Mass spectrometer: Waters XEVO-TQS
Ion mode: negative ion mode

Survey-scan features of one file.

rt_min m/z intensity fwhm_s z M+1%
7.42 133.927 4.7e6 18 - -
7.42 133.799 4.3e6 13 - -
7.42 133.671 4.0e6 18 - -
7.42 134.823 2.4e6 40 - -
7.42 115.936 2.0e6 24 - -
7.42 134.951 2.0e6 24 - -
7.42 118.689 1.8e6 21 - -
7.42 135.015 1.7e6 32 - -
7.42 127.717 1.5e6 34 - -
7.42 126.244 1.4e6 24 - -
7.47 303.195 2.4e6 79 - -
7.47 207.360 1.9e6 34 - -
7.51 203.262 4.8e6 26 - -
7.51 305.628 2.4e6 90 - -
7.51 255.630 2.3e6 71 - -
7.51 450.430 1.7e6 29 - -
7.51 127.781 1.2e6 16 - -
7.55 119.009 2.5e6 34 - -
7.55 134.759 2.3e6 37 - -
7.55 223.877 2.1e6 18 - -
7.55 297.242 1.4e6 13 - -
7.60 117.345 1.7e6 18 - -
7.60 116.320 1.3e6 21 - -
7.60 478.019 1.2e6 13 - -
7.64 172.852 2.0e6 29 - -
7.64 383.407 1.5e6 16 - -
7.69 119.137 2.3e6 42 - -
7.69 314.782 2.2e6 16 - -
7.69 449.789 1.7e6 32 - -
7.69 119.201 1.4e6 21 - -
7.73 236.873 3.9e6 21 - -
7.73 312.926 3.1e6 71 - -
7.73 301.467 2.5e6 69 - -
7.73 314.334 2.0e6 29 - -
7.73 164.593 1.6e6 21 - -
7.73 178.678 1.5e6 13 - -
7.73 213.249 1.5e6 34 - -
7.73 164.529 1.3e6 26 - -
7.73 296.346 1.2e6 21 - -
7.77 252.941 5.6e6 13 - -
7.77 216.386 5.1e6 24 - -
7.77 195.004 4.8e6 45 - -
7.77 216.258 2.0e6 24 - -
7.77 172.660 1.9e6 24 - -
7.77 135.079 1.9e6 26 - -
7.77 223.301 1.5e6 29 - -
7.82 175.093 1.1e7 11 - -
7.82 174.901 1.0e7 16 - -
7.82 194.812 9.0e6 13 - -
7.82 175.221 8.2e6 13 - -
7.82 194.876 6.3e6 34 - -
7.82 194.555 5.9e6 13 - -
7.82 194.940 5.8e6 16 - -
7.82 195.132 5.6e6 13 - -
7.82 194.748 5.6e6 34 - -
7.82 195.068 5.3e6 21 - -
7.82 194.619 5.2e6 18 - -
7.82 194.684 4.7e6 18 - -
7.82 194.491 3.3e6 37 - -
7.82 312.990 2.6e6 16 - -
7.82 194.427 2.4e6 40 - -
7.82 295.129 2.1e6 45 - -
7.82 305.244 2.0e6 24 - -
7.82 127.973 1.7e6 34 - -
7.82 324.513 1.5e6 21 - -
7.82 303.131 1.4e6 40 - -
7.86 237.001 3.7e6 42 - -
7.86 292.312 3.2e6 40 - -
7.86 223.493 2.2e6 32 - -
7.86 224.005 2.0e6 24 - -
7.86 119.073 2.0e6 24 - -
7.91 164.914 4.0e6 21 - -
7.91 164.978 4.0e6 37 - -
7.91 314.398 3.1e6 40 - -
7.91 172.980 2.2e6 37 - -
7.91 301.851 2.2e6 66 - -
7.91 305.948 2.1e6 26 - -
7.99 210.881 5.2e6 34 - -
7.99 310.941 5.2e6 29 - -
7.99 338.725 4.1e6 18 - -
7.99 338.661 3.7e6 50 - -
7.99 338.853 3.5e6 24 - -
7.99 293.081 2.8e6 66 - -
7.99 225.221 2.2e6 16 - -
7.99 312.030 1.9e6 29 - -
7.99 264.977 1.9e6 21 - -
7.99 178.742 1.8e6 32 - -
7.99 338.533 1.6e6 37 - -
8.04 97.305 1.1e7 16 - -
8.04 176.822 6.0e6 8 - -
8.04 339.045 3.9e6 24 - -
8.04 466.625 3.2e6 13 - -
8.04 314.847 2.6e6 18 - -
8.04 297.242 2.4e6 71 - -
8.04 314.462 2.1e6 63 - -
8.04 211.329 2.0e6 18 - -
8.04 301.339 1.9e6 50 - -
8.04 178.678 1.6e6 47 - -
8.08 466.689 5.2e6 16 - -
8.08 466.817 5.1e6 21 - -
8.08 174.709 5.1e6 13 - -
8.08 211.201 4.9e6 16 - -
8.08 311.133 4.9e6 47 - -
8.08 174.517 4.7e6 13 - -
8.08 467.009 4.5e6 11 - -
8.08 297.050 4.0e6 16 - -
8.08 466.945 3.8e6 13 - -
8.08 466.561 3.3e6 13 - -
8.08 297.178 3.1e6 29 - -
8.08 466.497 3.0e6 16 - -
8.08 178.614 2.3e6 45 - -
8.08 296.410 2.2e6 53 - -
8.08 254.542 2.2e6 34 - -
8.08 467.137 2.1e6 13 - -
8.08 305.820 1.9e6 74 - -
8.13 311.326 5.5e6 29 - -
8.13 210.945 4.7e6 18 - -
8.13 232.967 4.7e6 24 - -
8.13 210.817 4.6e6 16 - -
8.13 339.301 4.4e6 24 - -
8.13 339.365 4.4e6 18 - -
8.13 211.009 3.9e6 37 - -
8.13 338.789 3.8e6 26 - -
8.13 210.689 3.6e6 18 - -
8.13 232.839 3.5e6 16 - -
8.13 232.775 3.4e6 11 - -
8.13 233.096 3.0e6 21 - -
8.13 232.903 2.8e6 50 - -
8.13 210.561 2.2e6 26 - -
8.13 216.322 1.9e6 61 - -
8.13 265.297 1.7e6 24 - -
8.17 311.262 6.6e6 24 - -
8.17 311.198 6.3e6 50 - -
8.17 311.070 6.2e6 26 - -
8.17 324.641 5.7e6 26 - -
8.17 310.813 5.4e6 37 - -
8.17 311.005 5.4e6 47 - -
8.17 338.981 4.4e6 24 - -
8.17 211.265 4.1e6 21 - -
8.17 211.137 4.0e6 29 - -
8.17 296.922 4.0e6 18 - -
8.17 210.625 3.0e6 16 - -
8.17 165.170 2.8e6 26 - -
8.17 190.714 2.0e6 21 - -
8.17 450.173 2.0e6 45 - -
8.17 190.586 1.9e6 18 - -
8.17 305.756 1.9e6 53 - -
8.17 311.582 1.8e6 55 - -
8.17 292.184 1.5e6 16 - -
8.21 196.540 6.0e6 21 - -
8.21 196.412 5.3e6 21 - -
8.21 195.196 4.8e6 13 - -
8.21 210.753 4.1e6 18 - -
8.21 196.348 2.5e6 18 - -
8.21 264.849 1.4e6 26 - -
8.21 190.970 1.3e6 13 - -
8.21 195.324 1.3e6 26 - -
8.26 196.988 1.0e7 13 - -
8.26 196.668 8.8e6 8 - -
8.26 197.180 7.8e6 16 - -
8.26 196.476 7.0e6 11 - -
8.26 58.442 2.4e6 34 - -
8.26 164.593 2.0e6 58 - -
8.26 115.360 1.7e6 16 - -
8.26 305.372 1.7e6 24 - -
8.26 306.012 1.6e6 11 - -
8.30 164.850 3.3e6 47 - -
8.30 164.658 3.1e6 55 - -
8.30 191.034 2.7e6 13 - -
8.30 164.529 2.6e6 42 - -
8.30 190.778 2.6e6 24 - -
8.30 165.234 2.4e6 116 - -
8.30 132.454 2.4e6 18 - -
8.30 297.306 2.3e6 40 - -
8.30 191.226 2.2e6 13 - -
8.30 326.177 1.6e6 34 - -
8.30 127.781 1.5e6 21 - -
8.30 301.211 1.2e6 21 - -
8.34 325.537 3.0e6 105 - -
8.34 325.601 2.6e6 53 - -
8.39 165.298 2.7e6 53 - -
8.39 314.590 2.0e6 18 - -
8.39 207.424 2.0e6 26 - -
8.39 141.289 1.9e6 11 - -
8.39 217.283 1.6e6 18 - -
8.39 449.981 1.5e6 26 - -
8.39 216.258 1.2e6 21 - -
8.39 339.557 1.1e6 18 - -
8.43 134.631 2.4e6 32 - -
8.43 314.526 1.9e6 40 - -
8.43 256.334 1.8e6 18 - -
8.43 314.718 1.1e6 21 - -
8.48 164.722 2.7e6 61 - -
8.48 301.531 2.7e6 29 - -
8.48 134.695 2.6e6 18 - -
8.48 223.813 1.9e6 18 - -
8.48 120.930 1.5e6 34 - -
8.52 312.734 2.0e6 24 - -
8.52 232.775 1.7e6 50 - -
8.52 450.494 1.6e6 21 - -
8.52 265.041 1.5e6 24 - -
8.52 223.685 1.4e6 11 - -
8.52 127.973 1.1e6 18 - -
8.56 173.236 2.5e6 34 - -
8.56 303.131 2.2e6 32 - -
8.56 134.887 1.9e6 21 - -
8.56 164.465 1.7e6 32 - -
8.56 312.030 1.6e6 11 - -
8.56 208.768 1.5e6 26 - -
8.56 301.979 1.4e6 18 - -
8.56 120.802 1.3e6 16 - -
8.61 179.254 2.2e6 32 - -
8.61 303.900 2.2e6 13 - -
8.61 232.647 2.0e6 50 - -
8.61 141.225 1.9e6 53 - -
8.61 118.625 1.8e6 13 - -
8.61 121.058 1.8e6 37 - -
8.61 292.441 1.6e6 32 - -
8.61 301.787 1.4e6 55 - -
8.61 173.300 1.4e6 47 - -
8.65 172.852 4.5e6 47 - -
8.65 172.660 3.3e6 76 - -
8.65 154.734 2.7e6 42 - -
8.65 118.817 2.6e6 40 - -
8.65 301.915 2.0e6 42 - -
8.65 137.064 1.7e6 42 - -
8.65 265.361 1.5e6 29 - -
8.70 165.106 4.5e6 55 - -
8.70 314.654 1.6e6 16 - -
8.70 135.079 1.6e6 26 - -
8.70 165.362 1.3e6 26 - -
8.70 194.491 1.2e6 18 - -
8.74 195.196 2.2e6 37 - -
8.74 213.185 2.1e6 42 - -
8.74 264.785 1.5e6 50 - -
8.74 207.360 1.4e6 18 - -
8.78 97.049 2.7e6 26 - -
8.78 196.988 2.1e6 66 - -
8.78 121.122 1.8e6 24 - -
8.78 196.668 1.8e6 16 - -
8.78 214.210 1.7e6 26 - -
8.83 164.914 3.0e6 47 - -
8.83 325.793 1.8e6 16 - -
8.83 175.093 1.7e6 26 - -
8.83 128.101 1.7e6 26 - -
8.83 197.116 1.4e6 24 - -
8.83 196.604 1.1e6 21 - -
8.87 95.064 7.2e6 113 - -
8.87 155.118 2.1e6 50 - -
8.87 306.012 2.1e6 26 - -
8.87 197.180 1.6e6 42 - -
8.87 233.031 1.4e6 40 - -
8.87 141.289 1.2e6 16 - -
8.92 207.680 2.6e6 61 - -
8.92 154.606 1.9e6 69 - -
8.92 304.028 1.9e6 40 - -
8.92 196.732 1.8e6 40 - -
8.92 253.005 1.1e6 32 - -
8.96 172.916 4.3e6 42 - -
8.96 154.798 2.8e6 37 - -
8.96 303.195 2.3e6 18 - -
8.96 314.270 2.1e6 34 - -
8.96 232.839 1.9e6 42 - -
8.96 125.476 1.7e6 58 - -
8.96 125.412 1.3e6 32 - -
9.00 264.913 1.9e6 24 - -
9.00 338.533 1.6e6 21 - -
9.00 127.973 1.6e6 18 - -
9.00 305.436 1.3e6 29 - -
9.05 173.044 3.5e6 58 - -
9.05 172.980 3.5e6 74 - -
9.05 172.724 3.1e6 42 - -
9.09 94.808 6.8e6 79 - -
9.09 95.256 3.9e6 100 - -
9.09 95.320 3.5e6 45 - -
9.09 173.108 3.0e6 74 - -
9.09 172.404 2.5e6 32 - -
9.09 154.670 1.8e6 47 - -
9.09 196.540 1.7e6 26 - -
9.09 208.896 1.4e6 37 - -
9.09 126.244 1.3e6 13 - -
9.09 292.184 1.1e6 16 - -
9.09 135.079 1.0e6 24 - -
9.14 295.001 2.4e6 26 - -
9.14 449.661 1.5e6 29 - -
9.14 123.363 1.3e6 21 - -
9.18 172.532 2.4e6 82 - -
9.18 292.633 2.2e6 40 - -
9.18 305.628 2.0e6 21 - -
9.18 294.169 1.9e6 37 - -
9.18 305.500 1.7e6 32 - -
9.18 140.521 1.4e6 34 - -
9.18 339.749 1.2e6 26 - -
9.18 312.606 1.1e6 26 - -
9.22 172.596 3.0e6 71 - -
9.22 173.172 2.9e6 24 - -
9.22 208.064 2.6e6 45 - -
9.22 155.054 2.0e6 58 - -
9.22 154.542 1.8e6 21 - -
9.27 94.616 6.2e6 58 - -
9.27 94.552 5.0e6 90 - -
9.31 154.926 2.1e6 92 - -
9.31 312.542 2.0e6 18 - -
9.31 311.838 1.9e6 21 - -
9.31 118.561 1.6e6 37 - -
9.35 94.936 8.3e6 66 - -
9.35 95.000 7.0e6 105 - -
9.35 95.128 6.3e6 84 - -
9.35 119.265 2.5e6 53 - -
9.35 154.478 1.4e6 13 - -
9.40 95.192 5.4e6 92 - -
9.44 119.137 2.3e6 95 - -
9.44 292.377 2.3e6 21 - -
9.44 292.249 1.3e6 16 - -
9.49 94.744 7.2e6 76 - -
9.49 115.360 1.7e6 21 - -
9.53 94.488 3.8e6 50 - -
9.53 340.261 2.1e6 26 - -
9.53 340.325 2.1e6 26 - -
9.53 451.326 1.7e6 18 - -
9.53 340.517 1.6e6 18 - -
9.57 172.788 3.3e6 29 - -
9.57 146.795 2.1e6 32 - -
9.57 76.561 2.0e6 29 - -
9.57 216.835 1.5e6 13 - -
9.57 326.946 1.1e6 21 - -
9.62 94.872 6.6e6 105 - -
9.66 327.266 2.7e6 29 - -
9.66 77.201 1.7e6 18 - -
9.71 77.137 2.9e6 66 - -
9.71 76.817 2.7e6 111 - -
9.71 141.289 2.3e6 16 - -
9.71 296.474 2.3e6 53 - -
9.71 215.170 2.1e6 18 - -
9.75 94.680 5.4e6 82 - -
9.75 119.073 2.9e6 29 - -
9.75 327.202 2.2e6 26 - -
9.75 155.118 2.1e6 18 - -
9.75 312.670 1.6e6 11 - -
9.84 76.689 3.0e6 95 - -
9.84 268.946 2.3e6 29 - -
9.84 76.497 2.2e6 32 - -
9.84 180.087 1.9e6 16 - -
9.84 479.427 1.5e6 29 - -
9.84 293.145 1.3e6 34 - -
9.88 313.118 2.6e6 111 - -
9.88 146.667 2.2e6 32 - -
9.88 77.073 2.0e6 45 - -
9.88 118.625 1.6e6 34 - -
9.88 297.946 1.2e6 26 - -
9.93 125.540 2.6e6 71 - -
9.93 340.645 1.6e6 13 - -
9.93 281.173 1.6e6 29 - -
9.97 312.798 2.8e6 45 - -
9.97 118.945 2.7e6 113 - -
9.97 313.054 2.1e6 42 - -
9.97 326.690 1.9e6 21 - -
9.97 298.202 1.8e6 26 - -
9.97 420.791 1.6e6 37 - -
9.97 119.265 1.5e6 32 - -
10.01 269.074 2.5e6 53 - -
10.01 341.093 2.3e6 53 - -
10.01 421.111 2.1e6 21 - -
10.01 253.261 1.3e6 13 - -
10.06 281.109 3.3e6 16 - -
10.06 119.009 3.1e6 150 - -
10.06 146.859 2.3e6 40 - -
10.06 147.051 2.0e6 16 - -
10.06 146.987 1.8e6 16 - -
10.06 146.923 1.8e6 58 - -
10.10 420.983 2.0e6 16 - -
10.10 284.950 2.0e6 18 - -
10.10 257.039 1.3e6 24 - -
10.15 119.201 2.6e6 84 - -
10.15 58.442 2.3e6 92 - -
10.15 241.162 1.9e6 13 - -
10.19 326.498 3.6e6 24 - -
10.19 179.831 3.0e6 18 - -
10.19 223.877 2.4e6 47 - -
10.19 296.474 2.4e6 29 - -
10.23 213.121 2.1e6 16 - -
10.23 422.136 1.7e6 29 - -
10.28 421.047 2.0e6 21 - -
10.28 158.960 1.8e6 24 - -
10.28 126.180 1.7e6 84 - -
10.32 338.468 2.6e6 71 - -
10.32 326.754 2.3e6 58 - -
10.32 150.445 1.9e6 26 - -
10.32 266.641 1.9e6 24 - -
10.32 421.944 1.9e6 24 - -
10.32 173.044 1.8e6 21 - -
10.32 240.842 1.7e6 18 - -
10.32 118.561 1.4e6 18 - -
10.36 118.817 2.9e6 105 - -
10.36 420.855 1.7e6 18 - -
10.36 452.414 1.4e6 13 - -
10.36 123.363 1.4e6 24 - -
10.41 297.946 2.5e6 16 - -
10.41 266.833 2.5e6 13 - -
10.41 421.816 2.1e6 21 - -
